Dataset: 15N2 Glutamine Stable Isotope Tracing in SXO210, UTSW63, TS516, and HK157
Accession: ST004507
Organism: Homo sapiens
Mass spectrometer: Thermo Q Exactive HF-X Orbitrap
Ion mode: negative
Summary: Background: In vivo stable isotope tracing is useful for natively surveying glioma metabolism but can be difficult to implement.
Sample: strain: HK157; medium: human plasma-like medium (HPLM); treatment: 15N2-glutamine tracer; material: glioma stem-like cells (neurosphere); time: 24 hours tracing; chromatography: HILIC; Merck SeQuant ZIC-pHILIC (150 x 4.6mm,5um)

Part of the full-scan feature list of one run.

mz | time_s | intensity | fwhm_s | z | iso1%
244.982 | 232 | 5.0e4 | 83 | - | -
125.025 | 233 | 1.6e5 | 16 | - | -
385.114 | 233 | 1.2e5 | 27 | - | -
194.940 | 233 | 1.0e5 | 66 | - | -
125.002 | 233 | 7.8e4 | 5 | - | -
127.003 | 233 | 7.7e4 | 21 | - | -
157.050 | 233 | 5.5e4 | 16 | - | -
215.092 | 233 | 4.2e4 | 13 | - | -
210.913 | 235 | 1.7e5 | 42 | - | -
159.031 | 235 | 7.8e4 | 80 | - | -
137.991 | 235 | 7.2e4 | 40 | - | -
72.993 | 236 | 5.2e5 | 11 | - | -
134.973 | 236 | 2.5e5 | 54 | - | -
384.829 | 236 | 1.4e5 | 49 | - | -
134.996 | 236 | 8.9e4 | 23 | - | -
196.900 | 236 | 6.6e4 | 12 | - | -
87.030 | 236 | 5.8e4 | 9 | - | -
160.949 | 236 | 5.5e4 | 12 | - | -
160.969 | 236 | 4.6e4 | 35 | - | -
154.936 | 236 | 4.2e4 | 22 | - | -
194.937 | 237 | 6.2e4 | 46 | - | -
190.895 | 237 | 4.6e4 | 48 | - | -
277.044 | 238 | 7.4e4 | 16 | - | -
198.965 | 238 | 6.4e4 | 23 | - | -
77.969 | 238 | 4.9e4 | 25 | - | -
172.929 | 239 | 9.8e4 | 47 | - | -
173.963 | 241 | 8.0e4 | 39 | - | -
157.989 | 241 | 7.8e4 | 28 | - | -
229.042 | 241 | 7.6e4 | 19 | - | -
74.025 | 241 | 6.6e4 | 34 | - | -
217.108 | 241 | 5.9e4 | 14 | - | -
117.056 | 241 | 4.8e4 | 18 | - | -
270.880 | 241 | 4.2e4 | 53 | - | -
94.998 | 242 | 9.8e4 | 30 | - | -
73.041 | 242 | 7.3e4 | 49 | - | -
185.998 | 242 | 5.5e4 | 13 | - | -
168.977 | 242 | 5.0e4 | 32 | - | -
74.962 | 242 | 4.4e4 | 29 | - | -
169.030 | 243 | 2.6e5 | 15 | - | -
385.111 | 243 | 1.5e5 | 20 | - | -
95.025 | 243 | 5.7e4 | 60 | - | -
251.032 | 244 | 1.4e5 | 32 | - | -
168.993 | 244 | 1.3e5 | 54 | - | -
224.850 | 244 | 7.5e4 | 32 | - | -
384.992 | 244 | 4.7e4 | 12 | - | -
124.974 | 245 | 1.5e5 | 6 | - | -
94.964 | 245 | 8.5e4 | 40 | - | -
135.986 | 245 | 6.8e4 | 36 | - | -
168.949 | 246 | 2.6e5 | 6 | - | -
203.021 | 246 | 4.9e4 | 46 | - | -
237.124 | 246 | 4.9e4 | 47 | - | -
220.990 | 246 | 4.2e4 | 40 | - | -
148.015 | 248 | 1.2e5 | 96 | - | -
215.021 | 248 | 9.8e4 | 11 | - | -
105.017 | 248 | 6.3e4 | 27 | - | -
121.031 | 249 | 4.3e5 | 46 | - | -
149.994 | 249 | 1.1e5 | 22 | - | -
198.965 | 250 | 8.7e4 | 7 | - | -
156.955 | 251 | 8.5e4 | 27 | - | -
185.014 | 251 | 5.3e4 | 6 | - | -
141.049 | 251 | 4.3e4 | 9 | - | -
104.021 | 251 | 4.0e4 | 38 | - | -
152.939 | 252 | 9.5e4 | 43 | - | -
168.996 | 252 | 5.8e4 | 20 | - | -
155.947 | 252 | 4.2e4 | 45 | - | -
138.987 | 253 | 2.4e5 | 53 | - | -
385.113 | 253 | 1.5e5 | 21 | - | -
296.006 | 253 | 5.6e4 | 32 | - | -
159.066 | 253 | 4.4e4 | 20 | - | -
72.993 | 255 | 5.6e5 | 16 | - | -
190.054 | 255 | 2.3e5 | 15 | - | -
720.897 | 255 | 8.1e4 | 13 | 2 | 88
146.046 | 255 | 6.3e4 | 14 | - | -
229.054 | 255 | 4.7e4 | 13 | - | -
164.984 | 255 | 4.4e4 | 6 | - | -
384.986 | 256 | 1.4e5 | 67 | - | -
384.984 | 256 | 1.2e5 | 46 | - | -
185.014 | 256 | 4.4e4 | 7 | - | -
125.004 | 257 | 5.0e4 | 27 | - | -
235.984 | 257 | 4.7e4 | 54 | - | -
384.951 | 257 | 4.2e4 | 38 | - | -
141.020 | 257 | 4.2e4 | 25 | - | -
385.013 | 257 | 4.0e4 | 97 | - | -
126.017 | 258 | 5.8e5 | 212 | - | -
254.874 | 258 | 4.4e4 | 37 | - | -
169.098 | 259 | 1.2e5 | 83 | - | -
176.038 | 259 | 9.3e4 | 15 | - | -
292.917 | 259 | 5.6e4 | 28 | - | -
314.025 | 259 | 4.0e4 | 25 | - | -
133.991 | 260 | 2.9e5 | 11 | - | -
80.965 | 260 | 6.3e4 | 11 | - | -
302.066 | 260 | 5.3e4 | 14 | - | -
238.901 | 260 | 5.2e4 | 41 | - | -
122.967 | 262 | 4.1e4 | 73 | - | -
72.993 | 263 | 7.2e5 | 32 | - | -
326.110 | 263 | 8.6e4 | 14 | - | -
134.047 | 264 | 4.8e5 | 14 | 1 | 5
877.492 | 264 | 7.9e4 | 15 | 1 | 76
100.985 | 264 | 6.1e4 | 36 | - | -
167.010 | 264 | 4.4e4 | 42 | - | -
169.030 | 265 | 2.7e5 | 12 | - | -
384.957 | 265 | 1.1e5 | 147 | - | -
266.089 | 265 | 4.8e4 | 20 | - | -
230.913 | 265 | 4.4e4 | 76 | - | -
822.939 | 266 | 1.1e5 | 21 | 2 | 81
482.254 | 266 | 8.6e4 | 18 | 2 | 72
278.846 | 266 | 5.6e4 | 11 | - | -
152.017 | 266 | 4.9e4 | 13 | - | -
223.919 | 266 | 4.3e4 | 55 | - | -
166.016 | 268 | 4.2e4 | 28 | - | -
385.109 | 269 | 1.6e5 | 34 | - | -
140.985 | 269 | 5.7e4 | 12 | - | -
384.830 | 270 | 1.6e5 | 7 | - | -
117.055 | 270 | 5.0e4 | 18 | - | -
212.874 | 270 | 4.1e4 | 67 | - | -
124.998 | 271 | 1.3e5 | 13 | - | -
384.960 | 272 | 1.7e5 | 64 | - | -
877.993 | 272 | 8.7e4 | 7 | - | -
208.095 | 272 | 8.3e4 | 11 | - | -
85.029 | 273 | 2.3e5 | 12 | - | -
822.437 | 273 | 1.4e5 | 16 | - | -
136.991 | 273 | 9.2e4 | 14 | - | -
120.066 | 275 | 6.3e4 | 13 | - | -
180.926 | 275 | 5.2e4 | 55 | - | -
115.076 | 276 | 3.4e5 | 102 | 1 | 10
251.029 | 276 | 5.7e4 | 30 | - | -
483.261 | 276 | 5.7e4 | 12 | - | -
262.872 | 276 | 4.4e4 | 90 | - | -
188.939 | 277 | 7.4e4 | 69 | - | -
176.038 | 277 | 6.1e4 | 12 | - | -
148.061 | 278 | 3.8e5 | 17 | - | -
113.055 | 278 | 6.8e4 | 10 | - | -
87.047 | 278 | 4.5e4 | 10 | - | -
79.957 | 278 | 4.2e4 | 9 | - | -
330.901 | 278 | 4.1e4 | 8 | - | -
94.982 | 279 | 7.2e4 | 7 | - | -
80.012 | 279 | 4.8e4 | 16 | - | -
137.035 | 282 | 3.1e5 | 9 | - | -
278.060 | 282 | 1.4e5 | 12 | - | -
94.998 | 282 | 5.9e4 | 21 | - | -
93.046 | 282 | 5.4e4 | 8 | - | -
73.031 | 282 | 4.9e4 | 19 | - | -
168.949 | 283 | 2.4e5 | 10 | - | -
321.053 | 283 | 7.9e4 | 10 | - | -
463.192 | 283 | 6.9e4 | 6 | - | -
79.957 | 283 | 6.0e4 | 7 | - | -
145.050 | 283 | 5.3e4 | 26 | - | -
326.065 | 283 | 4.0e4 | 9 | - | -
305.079 | 284 | 2.0e5 | 9 | - | -
302.104 | 284 | 1.5e5 | 10 | 1 | 15
260.094 | 284 | 1.1e5 | 10 | - | -
169.001 | 284 | 5.3e4 | 29 | - | -
280.057 | 284 | 5.1e4 | 12 | - | -
304.083 | 284 | 5.0e4 | 12 | - | -
320.057 | 284 | 4.9e4 | 10 | - | -
218.085 | 284 | 4.6e4 | 9 | - | -
479.165 | 284 | 4.2e4 | 6 | - | -
208.065 | 285 | 4.2e5 | 12 | 1 | 7
220.161 | 285 | 8.4e4 | 12 | - | -
318.078 | 285 | 7.1e4 | 14 | - | -
136.044 | 285 | 5.7e4 | 53 | - | -
101.079 | 285 | 4.7e4 | 56 | - | -
424.042 | 285 | 4.6e4 | 10 | - | -
294.034 | 286 | 5.7e4 | 12 | - | -
310.877 | 286 | 4.4e4 | 37 | - | -
526.165 | 287 | 1.2e5 | 11 | 1 | 27
214.939 | 287 | 1.1e5 | 88 | - | -
149.994 | 287 | 9.7e4 | 42 | - | -
164.978 | 287 | 6.1e4 | 59 | - | -
303.083 | 287 | 5.2e4 | 8 | - | -
251.078 | 289 | 5.1e5 | 11 | 1 | 11
169.029 | 289 | 2.2e5 | 15 | - | -
168.948 | 289 | 2.1e5 | 18 | - | -
384.828 | 289 | 1.2e5 | 33 | - | -
325.065 | 289 | 6.7e4 | 12 | - | -
111.020 | 290 | 2.8e5 | 20 | - | -
230.045 | 290 | 2.2e5 | 96 | - | -
279.039 | 290 | 1.7e5 | 11 | - | -
110.025 | 290 | 6.9e4 | 16 | - | -
281.036 | 290 | 5.7e4 | 8 | - | -
341.039 | 290 | 5.2e4 | 6 | - | -
273.060 | 290 | 4.9e4 | 9 | - | -
112.040 | 291 | 2.9e5 | 8 | - | -
204.913 | 291 | 2.7e5 | 98 | - | -
169.030 | 291 | 2.7e5 | 48 | - | -
139.051 | 291 | 8.3e4 | 9 | - | -
306.058 | 291 | 6.9e4 | 9 | - | -
198.965 | 291 | 6.7e4 | 52 | - | -
326.851 | 291 | 4.6e4 | 56 | - | -
94.964 | 291 | 4.1e4 | 34 | - | -
166.054 | 292 | 7.7e5 | 28 | - | -
72.993 | 292 | 6.9e5 | 6 | - | -
168.993 | 292 | 1.3e5 | 46 | - | -
168.986 | 293 | 3.4e5 | 7 | - | -
84.951 | 293 | 1.6e5 | 9 | - | -
178.934 | 293 | 5.3e4 | 70 | - | -
87.046 | 293 | 4.4e4 | 8 | - | -
276.853 | 293 | 4.3e4 | 81 | - | -
109.004 | 294 | 7.7e5 | 14 | - | -
82.954 | 294 | 5.7e5 | 9 | - | -
